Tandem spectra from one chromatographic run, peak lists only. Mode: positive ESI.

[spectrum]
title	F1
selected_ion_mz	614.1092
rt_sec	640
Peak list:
87.0430 20.94
99.0803 34.23
108.0857 100.00
115.0745 27.95
117.0918 81.69
137.1078 58.11
157.1228 53.66
166.1287 29.88
175.1328 31.40
186.1237 18.18
195.1496 32.15
233.1770 35.60
313.2008 20.39
389.2547 48.22
390.2597 15.84
447.2948 42.43
505.3400 42.97
563.3798 34.99

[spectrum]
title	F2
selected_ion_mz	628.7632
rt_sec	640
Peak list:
117.0920 2.41
155.0802 1.08
174.0720 2.07
175.1336 1.65
203.0920 2.54
249.0656 1.26
380.7502 1.26
389.2490 1.52
409.2720 1.02
438.2944 1.06
438.7927 1.36
447.3006 3.17
467.3097 1.37
505.3400 1.32
563.3805 1.66
564.3924 1.10
621.4128 1.66
628.7636 100.00

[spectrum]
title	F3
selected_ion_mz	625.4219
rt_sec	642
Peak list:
540.0097 10.90
622.0331 100.00
623.0360 24.40

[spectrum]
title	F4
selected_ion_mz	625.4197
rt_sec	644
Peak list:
477.9925 5.18
540.0101 10.97
558.0200 4.35
622.0327 100.00
623.0358 24.18

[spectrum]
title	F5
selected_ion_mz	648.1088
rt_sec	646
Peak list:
117.0894 3.92
261.1391 5.01
322.2094 4.60
337.1061 70.17
447.2961 6.40
525.3484 4.85
648.1093 100.00

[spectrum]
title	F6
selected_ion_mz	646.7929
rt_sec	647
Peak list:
117.0909 17.83
175.1333 16.04
203.0920 16.04
232.1134 27.39
337.1078 100.00
389.2543 14.60
467.3118 19.10
496.3322 15.86
530.6727 14.05

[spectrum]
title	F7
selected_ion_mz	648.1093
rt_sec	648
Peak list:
115.0755 1.69
117.0903 2.29
174.0724 1.92
203.0944 1.74
244.1696 1.76
262.1277 2.01
337.1057 19.23
338.1130 2.38
371.2373 1.99
380.2397 1.99
438.2879 2.08
467.3042 2.96
496.3247 1.99
525.3530 1.90
561.3643 1.69
563.3825 3.50
621.4214 1.92
648.1099 100.00

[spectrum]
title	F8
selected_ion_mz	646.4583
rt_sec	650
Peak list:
115.0770 20.43
157.1238 25.15
174.0705 33.98
175.1325 35.57
203.0941 30.83
232.1135 27.91
331.2128 24.37
337.1039 100.00
380.2491 27.71
389.2468 39.09
409.2659 65.62
438.2867 61.47
447.2978 65.43
467.3075 37.52
496.3299 34.96
505.3362 31.03
563.3749 28.10
621.4226 77.00

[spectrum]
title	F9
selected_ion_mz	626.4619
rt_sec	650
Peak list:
117.0916 4.79
541.0093 7.03
623.0344 100.00
624.0394 27.12

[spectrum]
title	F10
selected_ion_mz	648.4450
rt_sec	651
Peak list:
117.0910 1.56
175.1323 2.29
232.1161 1.24
233.1804 1.21
331.2180 1.47
337.1053 13.00
380.2437 1.96
389.2533 2.48
409.2690 3.21
438.2929 2.24
438.7912 1.17
447.2937 2.66
467.3134 1.34
496.3339 1.60
505.3448 2.22
563.3822 2.20
621.4326 2.05
648.4447 100.00

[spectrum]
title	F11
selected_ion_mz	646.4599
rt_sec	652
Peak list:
117.0904 34.96
155.0787 36.74
157.1052 34.57
175.1307 34.96
232.1162 50.49
337.1094 100.00
380.2462 56.59
389.2545 93.90
409.2700 82.91
438.2909 60.89
438.7927 44.60
447.2937 88.43
467.3150 70.12
496.3296 39.28
505.3300 64.06
525.3545 41.06
563.3882 52.83
621.4202 51.07

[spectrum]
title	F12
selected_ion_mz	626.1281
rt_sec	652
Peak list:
541.0103 7.06
622.0317 10.72
623.0353 100.00
623.3778 5.36
624.0369 16.85

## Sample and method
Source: Homo sapiens
Acquired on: maXis
Preparation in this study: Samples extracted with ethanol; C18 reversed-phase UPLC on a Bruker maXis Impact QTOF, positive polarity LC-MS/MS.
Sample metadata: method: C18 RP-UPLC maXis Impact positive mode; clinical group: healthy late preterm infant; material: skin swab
